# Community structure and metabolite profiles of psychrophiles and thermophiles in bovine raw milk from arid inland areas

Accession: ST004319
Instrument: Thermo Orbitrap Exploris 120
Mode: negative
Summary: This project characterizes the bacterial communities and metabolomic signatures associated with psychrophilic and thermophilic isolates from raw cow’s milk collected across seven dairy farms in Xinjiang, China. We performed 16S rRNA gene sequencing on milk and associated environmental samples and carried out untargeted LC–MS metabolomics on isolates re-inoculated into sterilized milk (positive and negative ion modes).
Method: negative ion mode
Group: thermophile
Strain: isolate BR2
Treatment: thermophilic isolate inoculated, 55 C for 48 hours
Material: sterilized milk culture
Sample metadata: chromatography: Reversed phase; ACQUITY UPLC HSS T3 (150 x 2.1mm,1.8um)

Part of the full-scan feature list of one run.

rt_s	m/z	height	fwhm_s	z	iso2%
68	487.1320	1.9e4	1	-	-
68	180.0307	1.8e4	2	-	-
68	184.0621	1.8e4	5	-	-
68	189.0775	1.8e4	2	-	-
68	248.9062	1.7e4	2	-	-
68	215.0932	1.7e4	2	-	-
68	155.0468	1.7e4	3	-	-
68	421.1365	1.6e4	2	-	-
68	231.0882	1.6e4	1	-	-
68	434.1256	1.6e4	1	-	-
68	200.0934	1.6e4	3	-	-
68	143.0719	1.6e4	5	-	-
68	208.0620	1.5e4	2	-	-
68	181.0148	1.5e4	6	-	-
68	259.1195	1.5e4	2	-	-
68	350.0726	1.5e4	2	-	-
68	274.0940	1.5e4	3	-	-
68	462.1743	1.5e4	1	-	-
68	223.0619	1.4e4	2	-	-
68	247.1196	1.4e4	2	-	-
68	244.0598	1.3e4	2	-	-
68	162.0202	1.3e4	1	-	-
68	194.0465	1.3e4	3	-	-
68	189.0410	1.3e4	3	-	-
68	127.0405	1.3e4	5	-	-
68	134.8951	1.6e5	46	-	-
68	285.0755	1.3e5	2	1	29
68	395.1571	1.2e5	2	1	-
68	233.9732	9.9e4	2	-	-
68	145.0511	7.7e4	8	-	-
68	257.0787	6.9e4	2	-	-
68	314.1104	6.3e4	2	-	-
68	183.0668	5.0e4	2	-	-
68	129.0198	5.0e4	10	-	-
68	158.0828	4.6e4	4	-	-
68	170.0245	4.2e4	2	-	-
68	504.1374	4.0e4	2	-	-
68	312.0956	3.7e4	3	-	-
68	201.1250	3.0e4	2	-	-
68	322.1155	2.8e4	2	-	-
68	111.0455	2.8e4	4	-	-
68	215.1406	2.7e4	1	-	-
68	308.1010	2.6e4	2	-	-
68	213.1139	2.6e4	3	-	-
68	330.1204	2.5e4	1	-	-
68	355.1044	2.5e4	2	-	-
68	303.0846	2.5e4	2	-	-
68	334.0780	2.5e4	2	-	-
68	281.0898	2.5e4	2	-	-
68	203.0931	2.5e4	2	-	-
68	253.0937	2.5e4	3	-	-
68	183.0304	2.5e4	5	-	-
68	166.0515	2.4e4	3	-	-
68	469.1841	2.4e4	1	-	-
68	319.0868	2.4e4	2	-	-
68	454.1581	2.3e4	5	-	-
68	209.0461	2.3e4	2	-	-
68	138.0201	2.2e4	3	-	-
68	135.0451	2.1e4	3	-	-
68	165.0563	2.1e4	3	-	-
68	458.1317	2.1e4	2	-	-
68	157.0875	2.1e4	3	-	-
68	317.0897	2.0e4	3	-	-
68	151.0406	2.0e4	5	-	-
68	217.1089	2.0e4	2	-	-
68	207.0703	2.0e4	2	-	-
68	199.0981	2.0e4	3	-	-
68	178.0151	2.0e4	3	-	-
68	345.0042	1.9e4	3	-	-
68	161.0824	1.9e4	2	-	-
68	375.0692	1.9e4	2	-	-
68	175.0617	1.9e4	3	-	-
68	119.0506	1.8e4	2	-	-
68	363.1670	1.8e4	2	-	-
68	341.1464	1.8e4	2	-	-
68	544.2526	1.6e4	1	-	-
68	105.0198	1.6e4	27	-	-
68	196.0257	1.6e4	2	-	-
68	168.0672	1.6e4	2	-	-
68	344.0993	1.6e4	2	-	-
68	331.1411	1.6e4	1	-	-
68	402.1054	1.5e4	2	-	-
68	319.0674	1.5e4	2	-	-
68	495.1277	1.5e4	1	-	-
68	360.0500	1.5e4	3	-	-
68	172.0214	1.4e4	2	-	-
68	320.0745	1.4e4	2	-	-
68	310.1150	1.4e4	2	-	-
68	198.0049	1.3e4	3	-	-
68	219.0517	1.3e4	6	-	-
68	124.9885	1.3e4	9	-	-
69	121.0299	6.6e4	6	-	-
69	122.0252	5.2e4	32	-	-
69	133.0147	4.6e4	21	-	-
69	159.0304	3.1e4	13	-	-
69	348.0500	2.8e4	3	-	-
69	188.0934	2.2e4	2	-	-
69	135.8953	2.1e4	24	-	-
69	144.0671	2.1e4	10	-	-
69	140.9866	1.8e4	25	-	-
